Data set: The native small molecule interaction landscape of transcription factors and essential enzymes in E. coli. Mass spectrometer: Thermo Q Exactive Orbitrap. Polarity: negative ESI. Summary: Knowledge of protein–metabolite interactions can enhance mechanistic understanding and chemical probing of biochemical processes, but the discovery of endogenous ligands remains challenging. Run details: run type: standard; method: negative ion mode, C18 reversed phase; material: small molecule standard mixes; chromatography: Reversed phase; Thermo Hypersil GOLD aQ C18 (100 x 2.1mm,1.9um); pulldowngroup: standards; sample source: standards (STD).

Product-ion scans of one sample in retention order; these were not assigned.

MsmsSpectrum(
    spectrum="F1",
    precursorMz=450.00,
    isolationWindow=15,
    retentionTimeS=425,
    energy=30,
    mz=[424.87,405.29,389.25,310.87,283.26,278.92,274.96,264.90,236.91,174.95,158.98,146.96,130.98,118.97,102.99,97.06,94.98,87.01,83.05,61.99,59.01,57.03],
    ab=[15.9,17.0,19.1,15.4,25.9,19.4,36.1,40.2,22.1,62.6,27.4,100.0,82.6,27.3,30.9,33.1,16.9,31.7,16.3,21.6,18.3,33.8]
)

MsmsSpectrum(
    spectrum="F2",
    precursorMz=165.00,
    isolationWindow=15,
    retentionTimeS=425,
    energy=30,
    mz=[146.96,132.98,131.98,130.98,118.96,104.99,103.99,102.99,86.99,68.99],
    ab=[11.1,41.9,10.5,67.7,22.9,17.1,8.9,55.1,5.3,100.0]
)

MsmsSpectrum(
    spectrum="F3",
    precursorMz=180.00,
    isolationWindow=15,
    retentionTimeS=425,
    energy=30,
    mz=[174.95,146.96,118.96],
    ab=[6.5,100.0,57.9]
)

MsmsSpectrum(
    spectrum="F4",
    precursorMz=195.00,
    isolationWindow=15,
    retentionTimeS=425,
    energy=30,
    mz=[191.11,188.97,186.97,182.98,180.97,178.93,169.96,168.96,160.98,155.11,154.95,150.99,150.94,135.04,135.01,132.98,125.10,102.99,87.01,61.99,59.01,57.03],
    ab=[8.4,12.4,11.4,22.7,7.1,8.3,11.0,100.0,30.8,12.0,26.8,13.8,9.8,7.4,10.9,14.4,6.7,6.7,7.8,30.9,8.6,7.7]
)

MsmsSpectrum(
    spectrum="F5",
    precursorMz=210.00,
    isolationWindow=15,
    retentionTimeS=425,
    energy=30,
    mz=[207.14,207.01,204.03,202.99,197.99,188.97,182.98,182.96,181.97,180.96,174.99,168.96,162.95,160.98,152.97,144.01,134.96,132.98,130.98,118.96,117.00,102.99],
    ab=[5.3,10.3,27.9,4.8,27.3,18.4,31.6,18.1,17.6,100.0,8.7,20.3,9.3,9.4,15.3,35.6,7.7,7.4,13.9,5.5,6.6,14.4]
)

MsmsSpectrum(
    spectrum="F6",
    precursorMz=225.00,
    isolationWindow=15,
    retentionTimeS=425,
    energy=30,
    mz=[222.98,202.99,196.99,196.98,196.94,195.98,194.98,188.97,182.96,181.97,180.96,176.97,174.99,166.99,160.98,158.98,152.97,148.98,132.98,130.98,118.96,102.99],
    ab=[9.8,7.9,20.9,18.2,22.1,20.0,100.0,21.3,15.0,14.6,77.2,9.1,8.3,38.3,12.6,13.4,16.5,15.9,15.9,32.2,11.6,18.7]
)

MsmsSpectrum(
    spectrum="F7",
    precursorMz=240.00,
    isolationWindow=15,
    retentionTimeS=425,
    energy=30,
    mz=[218.97,217.97,216.97,210.96,209.00,202.99,196.94,190.97,189.97,188.97,181.00,174.99,174.95,160.98,158.98,150.99,146.96,132.98,130.98,117.00,102.99,89.01],
    ab=[32.3,22.1,78.8,28.4,35.5,29.1,38.5,24.0,16.1,58.3,21.3,21.7,26.6,16.8,26.6,19.7,33.3,29.8,100.0,33.8,89.5,16.2]
)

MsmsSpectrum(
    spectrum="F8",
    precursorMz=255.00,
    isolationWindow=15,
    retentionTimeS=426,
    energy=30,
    mz=[255.23,232.98,230.98,214.99,202.99,188.97,174.99,158.98,148.95,146.96,145.00,132.98,131.98,130.98,122.95,120.95,119.00,117.00,104.98,103.99,102.99,89.01],
    ab=[55.4,10.4,21.0,17.9,17.5,17.3,10.4,21.5,10.0,7.1,12.7,15.6,14.6,100.0,7.2,16.2,6.9,55.4,7.2,6.9,59.1,10.4]
)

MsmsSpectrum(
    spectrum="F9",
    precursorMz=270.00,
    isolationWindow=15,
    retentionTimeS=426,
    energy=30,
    mz=[174.95,160.97,159.98,158.98,147.97,146.96,132.98,131.98,130.98,120.95,118.96,117.00,114.99,104.99,103.99,102.99,86.99,61.99],
    ab=[12.5,14.1,8.8,55.2,5.5,21.6,22.8,12.1,100.0,4.9,4.8,11.3,7.6,4.7,4.2,29.3,4.3,10.2]
)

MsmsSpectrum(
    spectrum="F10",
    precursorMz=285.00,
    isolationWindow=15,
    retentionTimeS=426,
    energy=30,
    mz=[284.27,283.26,174.95,158.98,146.96,132.98,130.98,118.96],
    ab=[23.0,100.0,24.8,7.9,34.1,5.6,15.8,4.9]
)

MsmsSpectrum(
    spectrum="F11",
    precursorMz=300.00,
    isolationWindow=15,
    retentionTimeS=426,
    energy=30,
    mz=[297.15,220.93,174.95,146.96,118.96],
    ab=[4.4,6.3,73.8,100.0,15.6]
)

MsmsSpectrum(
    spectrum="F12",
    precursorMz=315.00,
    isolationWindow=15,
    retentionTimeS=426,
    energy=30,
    mz=[313.17,312.17,311.29,311.17,309.28,264.90,246.96,234.94,184.02,183.01,180.96,178.95,174.96,150.95,146.96,132.98,118.96,99.04,96.96,87.01,61.99,57.03],
    ab=[6.1,19.2,6.4,100.0,5.6,4.7,4.8,6.9,7.4,55.4,5.4,5.8,13.4,8.7,22.4,4.6,4.7,5.1,5.9,5.6,8.2,6.4]
)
